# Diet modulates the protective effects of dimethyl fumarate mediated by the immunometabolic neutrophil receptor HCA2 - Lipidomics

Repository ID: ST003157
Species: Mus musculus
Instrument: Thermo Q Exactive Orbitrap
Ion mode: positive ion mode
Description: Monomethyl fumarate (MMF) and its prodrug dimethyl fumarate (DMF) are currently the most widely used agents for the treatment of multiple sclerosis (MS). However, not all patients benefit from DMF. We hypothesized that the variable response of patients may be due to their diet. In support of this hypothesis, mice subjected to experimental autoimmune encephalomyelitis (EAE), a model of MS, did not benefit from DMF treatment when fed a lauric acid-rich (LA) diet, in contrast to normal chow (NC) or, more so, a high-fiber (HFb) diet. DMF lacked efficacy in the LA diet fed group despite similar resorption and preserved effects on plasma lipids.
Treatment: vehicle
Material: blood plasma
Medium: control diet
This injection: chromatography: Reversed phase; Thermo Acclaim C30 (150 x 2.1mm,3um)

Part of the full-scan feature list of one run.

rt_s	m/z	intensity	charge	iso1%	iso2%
327	869.813	3.7e5	-	-	-
327	970.884	3.7e5	-	-	-
327	880.566	3.6e5	-	-	-
327	956.620	3.5e5	-	-	-
327	815.536	3.4e5	-	-	-
327	826.038	3.3e5	-	-	-
327	941.946	3.3e5	3	146	-
327	898.832	3.3e5	-	-	-
327	1213.109	3.2e5	-	-	-
327	804.027	3.1e5	-	-	-
327	851.055	3.1e5	-	-	-
330	913.839	8.1e5	2	112	-
330	799.525	7.0e5	-	-	-
330	948.957	5.9e5	-	-	-
330	926.609	5.6e5	1	86	-
330	851.306	3.0e5	-	-	-
333	707.506	3.9e5	-	-	-
333	1051.349	3.7e5	-	-	-
333	1243.133	3.4e5	-	-	-
333	862.561	3.3e5	-	-	-
336	937.111	1.5e6	2	57	-
336	970.382	1.3e6	-	-	-
336	788.769	1.1e6	-	-	-
336	948.368	1.0e6	-	-	-
336	936.103	1.0e6	-	-	-
336	777.762	9.5e5	-	-	-
336	963.633	8.0e5	-	-	-
336	880.820	3.4e5	2	165	-
336	782.519	3.4e5	-	-	-
336	771.513	3.3e5	-	-	-
338	986.644	2.0e6	3	137	-
338	811.034	1.8e6	-	-	-
338	822.041	1.8e6	-	-	-
338	1001.320	1.5e6	3	160	-
338	877.574	1.3e6	-	-	-
338	925.853	1.2e6	2	59	-
338	1015.995	1.2e6	3	182	-
338	1030.670	1.2e6	3	144	-
338	925.602	1.1e6	2	88	-
338	766.756	9.9e5	-	-	-
338	948.621	9.7e5	-	-	-
338	937.362	9.1e5	-	-	-
338	904.092	7.5e5	2	89	-
338	755.749	6.6e5	-	-	-
338	903.335	6.3e5	2	145	-
338	766.505	6.2e5	-	-	-
338	755.499	6.2e5	-	-	-
338	777.511	6.1e5	-	-	-
338	744.743	5.8e5	-	-	-
338	1060.021	5.8e5	-	-	-
338	921.350	5.2e5	2	99	-
338	772.548	5.0e5	-	-	-
338	733.736	4.7e5	-	-	-
338	744.491	4.7e5	-	-	-
338	1228.458	4.2e5	-	-	-
338	1198.772	4.1e5	3	117	-
338	933.946	4.0e5	3	140	-
338	919.272	3.9e5	3	152	-
338	904.931	3.8e5	-	-	-
338	1243.468	3.4e5	-	-	-
338	1154.410	3.1e5	3	128	-
338	948.871	2.9e5	-	-	-
338	722.730	2.9e5	-	-	-
341	915.098	1.1e6	-	-	-
341	914.847	9.1e5	2	59	-
341	853.642	8.9e5	-	-	-
341	774.563	6.1e5	-	-	-
341	899.840	6.0e5	2	112	-
341	892.077	5.5e5	2	144	-
341	441.297	5.5e5	-	-	-
341	910.847	4.9e5	2	113	-
341	804.784	4.7e5	-	-	-
341	1184.098	4.5e5	3	115	-
341	870.315	4.3e5	2	127	-
341	859.058	4.2e5	2	115	-
341	932.858	4.1e5	-	-	-
341	1228.793	4.0e5	-	-	-
341	1153.739	3.9e5	1	102	-
341	829.546	3.6e5	-	-	-
341	954.619	3.6e5	-	-	-
341	1139.735	3.5e5	-	-	-
341	733.485	3.4e5	-	-	-
341	1154.074	3.3e5	-	-	-
341	1095.374	3.2e5	3	132	-
341	828.791	3.1e5	-	-	-
341	1109.712	3.1e5	3	125	-
344	957.294	1.9e6	3	146	-
344	971.969	1.8e6	3	148	-
344	892.834	8.0e5	2	54	-
344	878.332	7.9e5	2	71	-
344	910.595	7.7e5	1	78	-
344	871.073	6.0e5	-	-	-
344	921.598	5.7e5	2	57	-
344	826.795	5.0e5	-	-	-
344	881.071	5.0e5	2	120	-
344	932.608	4.9e5	2	69	-
344	1169.421	4.9e5	3	119	-
344	1155.082	4.8e5	-	-	-
344	848.809	4.1e5	-	-	-
344	889.843	3.7e5	-	-	-
344	1110.384	3.7e5	3	102	-
344	859.310	3.6e5	2	139	-
344	1155.753	3.5e5	-	-	-
344	1140.071	3.5e5	3	129	-
344	1168.415	2.8e5	-	-	-
347	942.619	1.9e6	3	133	-
347	844.807	1.5e6	2	80	-
347	927.943	1.4e6	3	150	-
347	913.268	1.3e6	3	140	-
347	888.583	1.2e6	2	55	-
347	856.319	1.1e6	2	54	-
347	888.331	9.8e5	1	79	-
347	867.326	8.8e5	2	83	-
347	878.078	7.7e5	2	108	-
347	760.514	6.5e5	-	-	-
347	900.091	6.2e5	-	-	-
347	848.555	5.7e5	2	95	-
347	870.065	4.8e5	-	-	-
347	1104.718	4.8e5	3	146	-
347	860.068	4.7e5	2	84	-
347	827.048	4.6e5	-	-	-
347	837.802	4.3e5	-	-	-
347	1155.417	3.9e5	-	-	-
347	1213.447	3.9e5	3	126	-
347	1119.730	3.7e5	3	106	-
347	1199.778	3.6e5	-	-	-
347	838.055	3.5e5	2	110	-
347	1067.366	3.4e5	-	-	-
347	1125.059	3.3e5	3	122	-
347	907.593	2.9e5	-	-	-
350	697.658	5.3e6	-	-	-
350	844.556	2.3e6	2	54	-
350	833.801	1.6e6	2	86	-
350	856.066	1.1e6	2	80	-
350	898.592	1.1e6	-	-	-
350	867.073	9.7e5	2	89	-
350	628.431	5.9e5	-	-	-
350	1090.043	5.0e5	3	164	-
350	389.973	5.0e5	-	-	-
350	840.299	4.2e5	-	-	-
350	794.532	3.3e5	-	-	-
353	606.449	2.9e6	1	35	-
353	805.035	4.7e5	2	73	-
353	815.538	4.2e5	2	107	-
356	580.434	7.4e6	1	32	-
356	833.549	2.1e6	2	62	-
356	602.416	1.3e6	-	-	-
356	1111.056	4.0e5	-	-	-
356	732.166	3.4e5	-	-	-
359	822.541	2.3e6	2	61	-
359	800.028	1.9e6	2	156	-
359	898.927	1.5e6	-	-	-
359	1091.385	5.0e5	-	-	-
359	793.777	4.7e5	-	-	-
359	837.549	4.4e5	-	-	-
359	783.022	4.3e5	-	-	-
359	848.304	3.5e5	-	-	-
362	811.286	2.8e6	2	68	-
362	822.292	2.7e6	2	62	-
362	811.537	2.7e6	2	57	-
362	833.299	2.4e6	1	58	-
362	789.022	1.8e6	2	155	-
362	1075.368	8.1e5	3	185	-
362	854.901	8.1e5	-	-	-
362	1037.680	6.4e5	1	38	-
362	807.030	5.8e5	2	60	-
362	796.023	5.2e5	-	-	-
362	818.036	4.9e5	2	84	-
362	815.790	4.6e5	-	-	-
362	1091.718	4.6e5	-	-	-
362	804.529	4.5e5	-	-	-
362	829.293	4.4e5	-	-	-
362	1092.057	4.4e5	-	-	-
362	760.758	3.7e5	-	-	-
362	768.193	3.5e5	-	-	-
362	1096.718	3.3e5	-	-	-
365	789.273	3.2e6	2	56	-
365	1031.342	2.6e6	3	170	-
365	778.015	1.8e6	2	151	-
365	869.242	7.1e5	3	150	-
365	1022.669	6.8e5	3	137	-
365	1051.683	5.5e5	3	96	-
365	850.240	5.3e5	-	-	-
365	829.043	4.3e5	-	-	-
365	1096.381	4.3e5	-	-	-
365	1081.035	4.2e5	3	103	-
365	753.183	4.1e5	3	96	-
365	1066.359	4.0e5	3	131	-
365	817.784	3.8e5	2	110	-
365	785.268	3.8e5	-	-	-
365	784.581	2.9e5	-	-	-
365	1021.999	2.9e5	-	-	-
365	702.482	2.8e5	3	115	-
365	1025.668	2.5e5	-	-	-
367	1016.667	3.5e6	3	164	-
367	800.279	3.1e6	2	61	-
367	778.267	2.8e6	2	62	-
367	767.260	2.7e6	2	57	-
367	767.511	2.5e6	2	49	-
367	756.254	2.2e6	2	59	-
367	1046.017	2.0e6	3	152	-
367	665.496	1.9e6	-	-	-
367	767.009	1.7e6	1	75	-
367	756.003	1.5e6	2	143	-
367	1060.692	1.2e6	3	159	-
367	883.917	1.1e6	3	115	-
367	978.645	9.2e5	3	156	-
367	993.320	8.6e5	3	140	-
367	835.230	7.6e5	3	136	-
367	1007.995	7.2e5	3	123	-
367	1037.009	6.4e5	1	88	-
367	1231.760	6.2e5	-	-	-
367	780.553	5.4e5	-	-	-
367	796.274	5.0e5	-	-	-
367	782.771	4.3e5	2	63	-
367	782.522	4.3e5	-	-	-
367	839.891	4.2e5	-	-	-
367	771.765	4.1e5	-	-	-
367	785.017	3.7e5	2	105	-
367	806.778	3.7e5	2	121	-
367	794.029	3.6e5	-	-	-
367	996.988	3.2e5	-	-	-
367	795.772	3.1e5	-	-	-
367	761.010	3.1e5	-	-	-
367	825.215	2.9e5	-	-	-
367	1011.659	2.9e5	-	-	-
370	1001.993	4.4e6	3	157	-
370	988.320	4.1e6	-	-	-
370	745.248	1.9e6	2	52	-
370	949.630	1.4e6	-	-	-
370	820.554	1.1e6	3	114	-
370	963.970	9.9e5	3	127	-
370	950.299	6.9e5	-	-	-
370	1037.344	5.8e5	1	61	-
370	771.516	3.6e5	2	101	-
370	749.753	3.3e5	-	-	-
370	1000.682	3.0e5	2	123	-
370	977.973	2.7e5	-	-	-
373	987.317	4.7e6	3	167	-
373	805.880	1.3e6	3	130	-
373	744.996	1.2e6	2	127	-
373	734.743	8.6e5	-	-	-
373	723.832	4.2e5	3	91	-
373	774.262	3.1e5	-	-	-
373	940.627	2.7e5	-	-	-
376	606.476	9.7e5	-	-	-
376	934.619	9.6e5	3	143	-
376	825.548	3.3e5	-	-	-
376	774.010	3.0e5	-	-	-
378	957.967	5.8e6	3	155	-
378	972.642	5.5e6	3	158	-
378	988.657	4.1e6	3	100	-
378	791.205	1.6e6	3	138	-
378	949.964	1.1e6	1	52	-
378	949.295	9.8e5	-	-	-
378	733.990	9.3e5	2	122	-
378	723.486	8.6e5	2	51	-
378	950.636	6.9e5	1	58	-
378	840.226	5.4e5	-	-	-
378	852.553	5.1e5	-	-	-
378	1154.749	4.4e5	-	-	-
378	996.653	4.2e5	-	-	-
378	951.310	4.1e5	3	98	-
378	709.157	3.7e5	3	110	-
378	979.169	3.7e5	-	-	-
378	966.970	3.4e5	1	84	-
378	1007.323	3.3e5	-	-	-
378	750.004	3.0e5	-	-	-
378	738.746	2.7e5	-	-	-
378	1055.222	2.4e5	-	-	-
378	997.323	2.4e5	-	-	-
381	776.530	2.1e6	3	126	-
381	919.945	9.3e5	3	135	-
381	935.962	5.9e5	3	94	-
381	1156.280	3.9e5	-	-	-
381	694.483	3.2e5	3	119	-
381	956.656	3.0e5	2	120	-
384	943.292	6.0e6	3	146	-
384	1138.756	2.8e6	1	72	34
384	723.235	9.0e5	2	60	-
384	734.996	5.8e5	2	64	-
384	923.611	5.5e5	-	-	-
384	1133.765	5.2e5	2	106	-
384	711.977	5.2e5	2	121	-
384	981.977	3.9e5	3	95	-
384	907.613	3.3e5	-	-	-
384	1033.208	3.1e5	-	-	-
384	953.633	2.9e5	3	87	-
384	1011.328	2.8e5	-	-	-
384	907.358	2.6e5	-	-	-
384	963.298	2.6e5	-	-	-
386	928.616	5.8e6	3	143	-
386	913.941	5.2e6	3	141	-
386	761.855	2.4e6	3	146	-
386	1159.685	2.0e6	1	77	38
386	1143.711	1.8e6	1	69	31
386	734.241	1.4e6	1	36	-
386	905.270	8.5e5	3	150	-
386	722.983	8.1e5	1	53	-
386	890.594	8.0e5	3	126	-
386	774.565	6.9e5	1	48	-
386	875.919	6.2e5	-	-	-
386	894.938	6.0e5	3	81	-
386	876.589	5.9e5	-	-	-
386	701.222	4.1e5	-	-	-
386	952.294	3.9e5	3	165	-
386	978.308	3.5e5	-	-	-
386	918.616	3.2e5	-	-	-
386	896.603	3.1e5	-	-	-
386	935.142	2.9e5	-	-	-
386	679.806	2.9e5	-	-	-
386	938.960	2.9e5	3	96	-
389	747.180	2.9e6	3	125	-
389	712.228	7.0e5	2	49	-
389	1111.753	7.0e5	2	123	-
389	908.937	6.5e5	1	70	-
389	967.304	4.0e5	3	119	-
389	909.274	3.9e5	3	111	-
389	675.714	3.6e5	-	-	-
389	862.247	3.2e5	3	86	-
389	700.971	2.8e5	2	125	-
389	680.475	2.5e5	-	-	-
392	732.504	2.7e6	3	122	-
392	576.466	1.1e6	-	-	-
392	1089.740	1.1e6	2	118	-
392	620.430	6.9e5	-	-	-
392	922.944	4.9e5	3	142	-
392	989.182	4.7e5	-	-	-
392	664.707	4.4e5	-	-	-
392	923.948	3.5e5	3	98	-
392	939.628	3.2e5	-	-	-
392	948.958	3.1e5	-	-	-
395	899.265	4.5e6	3	144	-
395	828.555	3.0e6	1	62	-
395	717.829	2.8e6	3	107	-
395	592.470	8.1e5	-	-	-
395	879.927	8.0e5	3	123	-
395	937.953	5.6e5	-	-	-
395	966.669	4.8e5	2	102	-
395	938.288	4.6e5	-	-	-
395	936.103	3.9e5	-	-	-
395	847.237	3.5e5	-	-	-
395	850.536	3.2e5	-	-	-
395	877.599	2.9e5	-	-	-
395	889.594	2.7e5	-	-	-
398	594.450	2.0e6	1	34	-
398	1067.727	1.7e6	2	124	-
398	447.344	8.9e5	1	27	-
398	653.700	4.3e5	-	-	-
398	616.432	4.2e5	-	-	-
398	934.283	2.7e5	-	-	-
400	899.934	5.7e6	1	40	6
400	884.590	3.8e6	3	143	-
400	869.915	3.1e6	3	145	-
400	717.555	2.1e6	1	49	-
400	826.556	9.2e5	1	79	-
400	876.254	8.2e5	1	33	-
400	864.241	7.3e5	3	124	-
400	908.268	5.4e5	3	146	-
400	861.244	5.0e5	3	128	-
400	876.923	4.2e5	-	-	-
400	642.694	4.0e5	-	-	-
400	1010.693	3.9e5	2	120	-
400	914.090	3.8e5	-	-	-
400	1252.330	3.4e5	-	-	-
400	642.444	2.8e5	2	111	-
400	847.571	2.3e5	-	-	-
403	835.904	3.2e6	3	133	-
403	900.269	3.1e6	3	93	-
403	1045.713	2.7e6	2	116	-
403	703.153	2.5e6	3	126	-
403	855.239	2.4e6	1	65	21
403	855.908	2.3e6	1	40	-
403	850.578	2.0e6	3	138	-
403	840.563	1.8e6	1	55	25
403	566.454	1.7e6	1	30	-
403	825.888	1.0e6	1	61	-
403	827.230	7.8e5	3	93	-
403	620.492	7.7e5	-	-	-
403	812.554	7.4e5	3	121	-
403	841.904	7.3e5	3	116	-
403	893.926	7.0e5	3	87	-
403	878.917	5.7e5	3	139	-
403	664.456	4.5e5	1	60	-
403	892.079	3.5e5	-	-	-
403	874.589	3.1e5	-	-	-
403	845.568	3.0e5	-	-	-
403	1274.341	3.0e5	-	-	-
403	831.894	2.9e5	-	-	-
403	830.227	2.7e5	-	-	-
403	989.681	2.5e5	-	-	-
403	896.352	2.4e5	-	-	-
406	878.570	3.9e6	1	69	18
406	1023.700	3.5e6	2	110	-
406	841.232	1.6e6	-	-	-
406	688.478	1.6e6	3	141	-
406	797.881	1.1e6	3	116	-
406	849.565	7.7e5	-	-	-
406	469.329	5.9e5	-	-	-
406	834.891	5.8e5	-	-	-
